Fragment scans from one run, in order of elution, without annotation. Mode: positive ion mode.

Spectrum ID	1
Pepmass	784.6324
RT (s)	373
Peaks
> 782.0755 3
> 186.0773 14
> 185.0760 36
> 184.0729 100
> 124.9993 4

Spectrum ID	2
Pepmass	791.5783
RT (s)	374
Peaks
> 784.5825 2
> 783.5722 18
> 782.5652 21
> 759.5709 1
> 758.5693 3
> 650.5204 100
> 649.5201 9
> 606.5537 4
> 185.0770 2
> 184.0729 17

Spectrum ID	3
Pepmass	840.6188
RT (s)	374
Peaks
> 823.5280 3
> 805.6221 1
> 782.5687 100
> 780.5301 1
> 699.5388 6
> 699.5160 2
> 655.5637 84
> 654.5490 5
> 653.5391 2
> 341.3112 2
> 315.2621 1
> 277.2124 2
> 184.0720 19
> 133.0867 1
> 124.9989 1

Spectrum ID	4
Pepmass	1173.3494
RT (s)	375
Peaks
> 1173.3616 25
> 831.5709 12
> 830.5497 28
> 808.5677 8
> 806.5662 39
> 806.5332 11
> 805.5580 22
> 804.5544 15
> 784.5786 14
> 783.5785 27
> 782.5573 100
> 781.5485 10
> 780.5546 53
> 760.5668 10
> 759.5883 23
> 758.5677 61
> 721.4829 16
> 184.0695 24

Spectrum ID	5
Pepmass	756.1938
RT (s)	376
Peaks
> 752.5267 11
> 184.0738 100

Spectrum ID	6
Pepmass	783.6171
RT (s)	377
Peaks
> 781.0706 5
> 185.0760 26
> 184.0729 100
> 124.9999 5
> 86.0978 2

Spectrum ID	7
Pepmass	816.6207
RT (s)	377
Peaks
> 809.5852 2
> 808.5836 40
> 807.5627 1
> 806.5652 3
> 758.5663 100
> 675.5322 6
> 631.5447 1
> 184.0729 19

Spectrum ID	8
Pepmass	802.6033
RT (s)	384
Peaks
> 791.5576 20
> 785.5716 47
> 784.5880 46
> 782.5619 12
> 753.5317 25
> 651.5259 11
> 575.4872 10
> 526.2913 17
> 523.3755 9
> 411.3316 8
> 385.2765 16
> 277.1433 10
> 251.1340 15
> 219.1793 15
> 211.1025 10
> 197.0789 100
> 184.0719 24
> 159.1131 12

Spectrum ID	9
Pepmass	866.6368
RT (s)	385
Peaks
> 866.6278 28
> 808.5795 100
> 807.5499 1
> 806.5394 2
> 804.4564 3
> 783.5870 2
> 783.5539 1
> 767.5821 1
> 767.5479 11
> 766.5602 2
> 725.5583 3
> 681.5779 10
> 626.5206 11
> 625.5135 2
> 502.3319 1
> 184.0725 16

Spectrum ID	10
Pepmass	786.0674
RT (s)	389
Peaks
> 185.0759 16
> 184.0726 100
> 124.9993 4
> 86.0967 2

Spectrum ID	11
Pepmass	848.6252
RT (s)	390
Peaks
> 848.6187 46
> 790.5717 100
> 788.4779 11
> 787.4860 2
> 761.5815 1
> 749.5298 32
> 748.5574 3
> 748.5076 2
> 608.5133 4
> 386.2771 4
> 385.2693 6
> 365.2621 3
> 364.2742 2
> 364.2527 2
> 279.2608 1
> 184.0706 14

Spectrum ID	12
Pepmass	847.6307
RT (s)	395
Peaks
> 847.6219 100
> 788.4678 1
> 787.4753 30
> 786.4755 2
> 760.5848 19
> 748.5237 46
> 744.4597 1
> 730.5333 1
> 607.5128 3
> 579.5363 1
> 508.2738 1
> 385.2732 12
> 368.2101 1
> 368.1956 1
> 367.1885 1
> 364.2614 7
> 185.0748 1
> 184.0721 9

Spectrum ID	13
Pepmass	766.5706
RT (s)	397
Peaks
> 625.5181 100
> 341.3051 10
> 184.0728 13

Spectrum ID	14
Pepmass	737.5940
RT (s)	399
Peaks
> 735.5613 3
> 579.5274 14
> 360.2646 4
> 187.0829 4
> 186.0775 30
> 185.0751 38
> 184.0729 100
> 124.9983 4

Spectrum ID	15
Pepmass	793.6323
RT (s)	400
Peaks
> 652.5372 100
> 651.5343 8
> 185.0762 6
> 184.0728 40
> 124.9999 1

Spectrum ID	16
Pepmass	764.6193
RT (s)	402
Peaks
> 623.5065 46
> 579.5313 100
> 387.2762 18
> 386.2778 19
> 385.2713 16
> 380.2836 5
> 379.2804 9
> 378.2744 8
> 187.0810 8
> 186.0778 29
> 185.0752 33
> 184.0728 75

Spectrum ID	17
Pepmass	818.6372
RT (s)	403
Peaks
> 760.5833 100
> 677.5472 3
> 184.0730 31
> 124.9995 1

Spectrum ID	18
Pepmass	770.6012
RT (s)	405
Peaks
> 763.6060 2
> 762.5881 3
> 761.5883 11
> 760.5884 6
> 629.5387 100
> 628.5345 14
> 627.5339 9
> 581.5386 2
> 343.3041 1
> 342.3058 2
> 341.3038 3
> 185.0728 2
> 184.0723 29
> 125.0007 1

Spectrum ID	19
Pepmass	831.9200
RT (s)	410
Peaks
> 811.5865 13
> 810.6099 21
> 792.5447 7
> 788.4882 5
> 773.5653 2
> 773.5359 3
> 744.5422 2
> 651.5287 100
> 649.5187 13
> 649.4609 10
> 367.1936 9
> 341.3037 3
> 184.0729 10

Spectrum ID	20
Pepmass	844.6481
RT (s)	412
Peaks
> 844.6575 17
> 786.5961 100
> 761.6042 7
> 659.6044 2
> 184.0725 16

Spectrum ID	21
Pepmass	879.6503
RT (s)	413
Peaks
> 879.6590 33
> 792.6545 1
> 792.5546 98
> 651.5334 100
> 385.2859 1
> 354.2705 1

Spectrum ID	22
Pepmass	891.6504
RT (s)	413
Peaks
> 891.6578 12
> 831.5426 2
> 831.5048 14
> 831.4673 2
> 809.5797 3
> 792.5538 100
> 788.4736 7
> 788.4336 1
> 651.5318 89
> 504.1792 1
> 367.1924 2

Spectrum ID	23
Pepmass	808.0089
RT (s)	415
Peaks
> 787.5970 15
> 786.5925 16
> 749.5276 3
> 749.5004 7
> 666.5551 8
> 652.5365 28
> 625.5146 3
> 185.0764 14
> 184.0725 100
> 124.9992 3

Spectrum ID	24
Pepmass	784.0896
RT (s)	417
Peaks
> 781.0541 2
> 628.5328 4
> 600.4953 2
> 185.0786 9
> 184.0733 100
> 125.0003 3

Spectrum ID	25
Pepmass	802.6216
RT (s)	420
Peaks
> 799.9992 3
> 788.6068 4
> 744.5831 100
> 744.5218 5
> 661.5769 7
> 661.5465 7
> 604.5369 4
> 603.5290 39
> 418.3038 6
> 416.2821 6
> 413.2991 6
> 390.2858 6
> 387.2828 8
> 385.2758 11
> 220.1751 12
> 219.1739 24
> 185.0730 4
> 184.0705 17

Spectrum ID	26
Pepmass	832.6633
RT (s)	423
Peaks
> 789.4746 8
> 774.5975 58
> 773.5068 100
> 745.5983 6
> 745.5629 11
> 651.5278 5
> 649.5136 100
> 627.5322 11
> 604.5344 8
> 184.0718 30
> 146.9812 4

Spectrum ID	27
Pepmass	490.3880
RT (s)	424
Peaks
> 490.3952 100
> 209.1163 4
> 100.1141 52
> 83.0827 6
> 55.0632 1

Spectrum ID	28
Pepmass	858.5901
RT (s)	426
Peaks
> 858.5933 100
> 800.6235 2
> 799.5207 13
> 798.5171 15
> 775.6277 1
> 708.4745 1
> 675.5633 1
> 675.5314 9
> 675.5107 2
> 653.5318 1
> 627.5236 3
> 504.3452 1
> 414.2401 1
> 146.9827 1

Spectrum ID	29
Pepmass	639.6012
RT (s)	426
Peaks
> 622.4301 4
> 622.4034 24
> 622.3207 29
> 552.5377 38
> 552.5139 5
> 534.5199 100
> 516.5361 6
> 516.5010 6
> 282.2782 7
> 264.2714 39
> 252.2677 3
> 88.1125 66

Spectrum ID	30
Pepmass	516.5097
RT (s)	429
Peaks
> 516.5151 81
> 359.2041 86
> 277.2206 64
> 264.2833 33
> 264.2654 100
> 165.0929 6
> 144.0183 11
> 133.0833 8
> 73.0311 8

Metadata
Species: Rattus norvegicus
Strain: high capacity runner (HCR)
Method: positive mode
Treatment: rest (no exercise)
Material: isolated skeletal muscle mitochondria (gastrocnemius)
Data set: Metabolomics Workbench ST000671 - GNPS - LCR/HCR rat mitochondrial study
Repository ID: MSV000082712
